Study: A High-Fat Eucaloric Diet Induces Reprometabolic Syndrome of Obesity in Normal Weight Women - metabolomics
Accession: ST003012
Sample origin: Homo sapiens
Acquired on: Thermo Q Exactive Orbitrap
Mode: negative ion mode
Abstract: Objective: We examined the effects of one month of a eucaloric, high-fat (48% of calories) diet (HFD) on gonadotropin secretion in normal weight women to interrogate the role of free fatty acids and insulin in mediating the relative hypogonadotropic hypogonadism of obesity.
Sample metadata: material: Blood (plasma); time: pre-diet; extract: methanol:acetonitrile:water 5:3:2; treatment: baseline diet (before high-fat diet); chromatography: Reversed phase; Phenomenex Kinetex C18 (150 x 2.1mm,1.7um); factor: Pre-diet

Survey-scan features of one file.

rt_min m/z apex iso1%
0.65 200.053 9.1e4 -
0.65 353.561 8.3e4 -
0.65 218.067 7.6e4 -
0.65 279.981 6.0e4 -
0.65 488.035 5.7e4 -
0.65 405.048 5.0e4 -
0.65 261.979 4.4e4 -
0.65 102.055 2.9e5 -
0.65 310.125 2.8e5 -
0.65 304.000 2.2e5 -
0.65 151.060 1.9e5 -
0.65 157.036 1.4e5 -
0.65 153.016 1.3e5 -
0.65 381.102 1.1e5 -
0.65 282.120 8.3e4 -
0.65 201.038 8.3e4 -
0.65 261.059 7.4e4 -
0.65 227.104 6.6e4 -
0.65 341.109 6.1e4 -
0.65 321.081 6.1e4 -
0.65 242.052 4.5e4 -
0.65 139.000 3.5e4 -
0.66 367.106 3.8e5 15
0.66 220.119 3.6e5 -
0.66 206.103 2.4e5 -
0.66 306.167 1.4e5 -
0.66 103.002 1.3e5 -
0.66 340.162 1.1e5 -
0.66 159.893 1.1e5 -
0.66 176.092 9.4e4 -
0.66 196.074 9.1e4 -
0.66 366.109 7.3e4 -
0.66 162.076 3.7e4 -
0.67 199.037 3.4e5 -
0.67 142.050 1.4e5 -
0.67 151.039 1.3e5 -
0.67 196.058 1.1e5 -
0.67 201.034 1.0e5 -
0.67 262.987 9.2e4 -
0.67 222.098 7.0e4 -
0.67 343.125 5.7e4 -
0.67 237.015 3.6e4 -
0.67 173.092 2.6e5 -
0.67 151.025 2.1e5 -
0.67 134.027 1.6e5 -
0.68 191.107 3.1e5 14
0.68 197.067 2.9e5 -
0.68 140.009 1.8e5 -
0.68 202.108 1.7e5 -
0.68 143.070 1.7e5 -
0.68 157.086 1.6e5 -
0.68 328.108 1.6e5 -
0.68 245.078 1.5e5 -
0.68 279.039 1.5e5 -
0.68 235.097 1.2e5 -
0.68 145.086 1.0e5 -
0.68 334.126 8.5e4 -
0.68 137.023 8.5e4 -
0.68 403.069 8.4e4 -
0.68 467.064 8.1e4 -
0.68 150.039 7.7e4 -
0.68 262.070 7.6e4 -
0.68 184.059 7.6e4 -
0.68 144.066 7.4e4 -
0.68 117.067 6.3e4 -
0.68 190.099 5.9e4 -
0.68 153.029 4.6e4 -
0.68 169.086 4.2e4 -
0.68 96.055 3.7e4 -
0.68 155.070 3.3e4 -
0.68 141.091 2.7e4 -
0.68 115.075 4.0e5 11
0.68 130.943 3.7e5 -
0.68 100.932 3.2e5 -
0.68 346.011 2.9e5 14
0.68 283.994 2.4e5 -
0.68 143.915 2.4e5 -
0.68 85.039 2.3e5 -
0.68 310.151 2.2e5 -
0.68 202.048 1.7e5 -
0.68 321.966 1.7e5 -
0.68 171.102 1.6e5 -
0.68 159.102 1.4e5 -
0.68 285.003 1.2e5 22
0.68 160.892 1.2e5 -
0.68 123.055 1.0e5 -
0.68 156.894 9.8e4 -
0.68 238.025 8.7e4 -
0.68 198.075 8.5e4 -
0.68 160.061 7.8e4 -
0.68 164.895 7.0e4 -
0.68 283.030 7.0e4 -
0.68 98.965 6.9e4 -
0.68 171.048 6.8e4 -
0.68 121.030 6.4e4 -
0.68 120.055 6.0e4 -
0.68 221.122 5.6e4 -
0.68 113.059 5.4e4 -
0.68 161.099 5.3e4 -
0.68 164.038 5.1e4 -
0.68 323.964 4.8e4 -
0.68 151.050 4.7e4 -
0.68 131.943 4.7e4 -
0.68 171.946 4.3e4 -
0.68 134.896 4.2e4 -
0.68 205.052 4.0e4 -
0.68 122.024 3.8e4 -
0.68 133.040 3.7e4 -
0.68 319.008 3.7e4 -
0.68 99.055 3.5e4 -
0.68 93.000 3.5e4 -
0.68 169.017 2.8e4 -
0.68 162.066 2.7e4 -
0.69 160.935 9.0e4 -
0.69 331.995 9.0e4 -
0.69 116.971 8.1e4 -
0.69 156.022 6.4e4 -
0.69 142.995 4.7e4 -
0.69 287.994 3.9e4 -
0.69 178.972 3.7e4 -
0.69 135.055 3.6e4 -
0.69 176.993 2.9e4 -
0.69 153.066 2.9e4 -
0.69 141.055 2.3e4 -
0.70 99.005 1.2e5 -
0.70 150.889 1.1e5 -
0.70 92.927 6.0e4 -
0.70 138.889 2.3e4 -
0.70 185.154 2.1e4 -
0.70 110.992 1.5e4 -
0.71 115.919 2.0e5 16
0.71 138.986 2.8e4 -
0.71 174.076 2.3e4 -
0.71 144.974 2.2e4 -
0.71 118.950 2.1e4 -
0.71 126.066 2.1e4 -
0.71 443.920 2.1e4 -
0.71 117.003 1.7e4 -
0.71 110.071 1.6e4 -
0.71 108.044 1.6e4 -
0.71 302.005 1.6e4 -
0.71 108.995 3.7e5 -
0.71 381.978 2.4e5 13
0.71 329.031 2.0e5 11
0.71 403.926 7.1e4 -
0.71 325.982 5.8e4 -
0.71 212.020 5.3e4 -
0.71 154.927 4.8e4 -
0.71 118.898 4.4e4 -
0.71 255.233 3.5e4 -
0.71 159.938 3.0e4 -
0.71 369.983 2.8e4 -
0.71 155.058 2.4e4 -
0.71 252.039 2.4e4 -
0.71 361.959 2.3e4 -
0.71 401.954 2.2e4 -
0.71 146.024 2.2e4 -
0.71 154.068 1.7e4 -
0.71 199.170 1.6e4 -
0.72 148.988 6.0e4 -
0.72 403.960 2.0e4 -
0.73 176.043 1.1e5 -
0.73 198.954 3.5e4 -
0.73 118.941 3.1e4 -
0.73 316.890 2.4e4 -
0.73 96.976 1.2e5 -
0.73 186.973 5.0e4 -
0.73 187.009 3.4e4 -
0.73 236.992 1.7e4 -
0.74 109.995 2.0e4 -
0.74 293.980 1.6e4 -
0.75 176.894 1.5e4 -
0.75 222.976 2.2e4 -
0.76 76.969 2.5e5 -
0.76 216.853 2.1e5 -
0.76 192.911 6.9e4 -
0.76 161.893 5.9e4 -
0.76 196.902 4.6e4 -
0.76 74.960 4.2e4 -
0.76 196.894 3.2e4 -
0.76 168.910 2.4e4 -
0.76 214.859 2.3e4 -
0.77 132.922 2.1e5 -
0.77 195.905 1.9e5 8
0.77 133.922 2.8e4 -
0.77 215.010 1.9e4 -
0.77 187.072 1.8e4 -
0.77 127.977 1.8e4 -
0.80 210.900 2.1e4 -
0.81 80.000 1.7e4 -
0.82 226.075 4.4e4 -
0.82 276.055 1.5e4 -
0.82 198.074 3.9e4 -
0.82 196.905 2.3e4 -
0.82 461.965 1.9e4 -
0.83 152.938 6.0e4 -
0.83 168.077 5.8e4 -
0.83 170.079 3.2e4 -
0.83 210.921 2.7e4 -
0.83 212.090 2.1e4 -
0.83 174.933 2.0e4 -
0.84 174.886 3.5e4 -
0.84 135.030 1.8e4 -
0.88 118.926 2.7e5 -
0.88 174.946 1.2e5 -
0.88 212.002 1.2e5 7
0.88 294.831 1.0e5 30
0.88 217.854 5.5e4 -
0.88 196.885 2.8e4 -
0.88 218.852 1.8e4 -
0.89 200.858 2.6e4 -
0.90 130.956 4.1e4 -
0.90 132.953 1.8e4 -
0.92 204.066 1.5e4 -
0.93 208.961 1.7e4 -
0.94 174.055 5.3e4 -
0.94 130.065 1.7e4 -
0.95 118.926 2.6e5 -
0.97 116.924 6.5e4 -
0.97 153.018 2.8e4 -
0.97 239.871 2.1e4 -
0.97 293.892 1.5e4 -
1.00 118.926 2.4e5 -
1.00 159.040 2.3e4 -
1.00 202.051 1.8e4 -
1.00 94.040 1.7e4 -
1.00 238.870 3.5e4 -
1.00 99.027 2.5e4 -
1.00 142.982 2.3e4 -
1.00 160.051 2.0e4 -
1.01 144.040 1.5e4 -
1.03 114.933 4.3e5 -
1.03 165.041 6.1e4 -
1.03 167.057 1.9e4 -
1.03 207.942 1.6e4 -
1.03 234.920 3.3e4 -
1.03 203.002 3.2e4 -
1.03 121.051 2.3e4 -
1.03 180.041 2.0e4 -
1.03 163.952 1.7e4 -
1.03 222.956 1.7e4 -
1.05 153.030 3.4e4 -
1.05 177.041 1.5e4 -
1.05 147.030 1.5e4 -
1.06 131.035 2.1e4 -
1.07 122.035 2.3e5 -
1.07 156.004 4.4e4 -
1.07 107.035 3.5e4 -
1.07 167.046 1.8e4 -
1.07 92.032 1.6e4 -
1.07 123.030 1.6e4 -
1.07 136.936 1.6e4 -
1.07 184.072 1.5e4 -
1.08 69.016 2.5e4 -
1.08 149.035 1.8e4 -
1.09 154.935 2.3e4 -
1.09 189.078 1.7e4 -
1.12 131.035 1.7e4 -
1.12 124.014 4.2e4 -
1.12 84.021 2.1e4 -
1.12 206.944 1.8e4 -
1.13 85.003 3.4e5 -
1.13 96.976 1.4e5 -
1.13 123.019 8.0e4 -
1.13 90.018 7.8e4 -
1.13 117.066 7.8e4 -
1.13 116.932 7.8e4 -
1.13 93.008 6.3e4 -
1.13 115.014 6.0e4 -
1.13 116.931 5.5e4 -
1.13 127.014 4.8e4 -
1.13 112.003 4.2e4 -
1.13 109.003 3.5e4 -
1.13 94.003 3.3e4 -
1.13 156.040 3.1e4 -
1.13 113.071 2.8e4 -
1.13 81.044 2.4e4 -
1.13 80.024 2.3e4 -
1.13 106.013 2.3e4 -
1.13 260.060 2.1e4 -
1.13 140.034 2.1e4 -
1.13 92.973 2.0e4 -
1.13 80.000 2.0e4 -
1.13 157.005 2.0e4 -
1.13 171.040 1.9e4 -
1.13 83.000 1.8e4 -
1.13 87.027 1.8e4 -
1.13 132.019 1.7e4 -
1.14 95.979 2.2e5 -
1.14 144.922 3.3e4 -
1.14 107.043 3.3e4 -
1.14 194.057 2.0e4 -
1.14 131.035 1.9e4 -
1.14 83.021 1.7e4 -
1.14 115.002 1.7e4 -
1.14 104.024 3.5e4 -
1.14 66.008 2.8e4 -
1.14 128.045 2.7e4 -
1.16 189.002 4.1e4 -
1.16 170.056 3.3e4 -
1.16 177.967 3.2e4 -
1.16 234.872 3.2e4 -
1.16 168.041 3.1e4 -
1.16 169.908 3.1e4 -
1.16 310.903 2.8e4 -
1.16 114.030 2.7e4 -
1.16 147.044 2.5e4 -
1.16 208.934 2.0e4 -
1.16 110.974 1.7e4 -
1.16 157.051 1.5e4 -
1.17 115.050 4.4e5 -
1.17 118.926 2.7e5 -
1.17 154.946 2.4e5 -
1.17 173.957 2.0e5 -
1.17 174.954 1.6e5 -
1.17 232.925 8.0e4 -
1.17 158.938 8.0e4 -
1.17 232.979 7.9e4 -
1.17 235.974 6.8e4 -
1.17 141.029 6.5e4 -
1.17 257.925 5.3e4 -
1.17 240.871 4.5e4 -
1.17 220.960 4.4e4 -
1.17 243.909 4.1e4 -
1.17 221.958 3.5e4 -
1.17 204.063 3.2e4 -
1.17 236.971 3.2e4 -
1.17 237.871 3.2e4 -
1.17 155.946 2.9e4 -
1.17 232.059 2.7e4 -
1.17 135.030 2.7e4 -
1.17 160.938 2.2e4 -
1.17 236.870 2.2e4 -
1.17 161.913 2.1e4 -
1.17 118.013 2.1e4 -
1.17 242.873 2.0e4 -
1.17 211.919 2.0e4 -
1.17 190.050 1.9e4 -
1.17 292.892 1.9e4 -
1.17 214.072 1.7e4 -
1.17 230.916 1.7e4 -
1.17 177.077 1.7e4 -
1.17 162.030 1.6e4 -
1.17 157.025 1.5e4 -
1.17 139.943 1.5e4 -
1.19 90.008 2.8e4 -
1.20 100.998 2.1e5 -
1.20 97.003 5.1e4 -
1.20 80.000 2.3e4 -
1.21 188.010 6.8e4 -
1.21 275.881 2.5e4 -
1.21 156.943 2.0e4 -
1.22 344.999 1.8e4 -
1.23 107.049 1.5e4 -
1.24 116.924 4.3e4 -
1.24 174.961 2.8e4 -
1.24 207.077 2.1e4 -
1.24 93.027 1.8e4 -
1.26 345.001 1.5e4 -
1.27 149.060 2.3e4 -
1.28 131.035 1.5e4 -
1.30 116.924 6.3e4 -
1.30 83.000 1.6e4 -
1.34 104.017 1.8e4 -
1.35 118.926 2.5e5 -
1.35 116.924 5.9e4 -
1.35 122.974 2.6e4 -
1.36 131.035 1.7e4 -
1.37 100.998 1.8e5 -
1.37 99.990 3.9e4 -
1.38 156.000 8.7e4 -
1.38 116.923 6.1e4 -
1.38 141.985 3.6e4 -
1.38 116.961 3.0e4 -
1.38 271.941 2.8e4 -
1.38 116.933 2.6e4 -
1.38 197.903 2.5e4 -
1.38 130.013 1.9e4 -
1.38 154.025 1.8e4 -
1.38 273.883 1.6e4 -
1.39 85.003 3.4e5 -
1.39 88.003 7.7e4 -
1.39 272.884 7.6e4 -
1.39 256.846 3.1e4 -
1.39 139.014 2.6e4 -
1.39 254.907 2.5e4 -
1.39 142.025 2.5e4 -
1.39 219.077 2.1e4 -
1.39 136.014 2.1e4 -
1.39 136.969 1.8e4 -
1.40 138.909 7.4e4 -
1.40 116.938 1.7e4 -
1.40 216.888 1.6e4 -
1.40 194.939 1.5e5 -
1.40 156.920 1.3e5 -
1.40 178.962 5.2e4 -
1.40 200.944 5.0e4 -
1.40 174.920 2.5e4 -
1.40 200.910 1.7e4 -
1.40 195.939 1.7e4 -
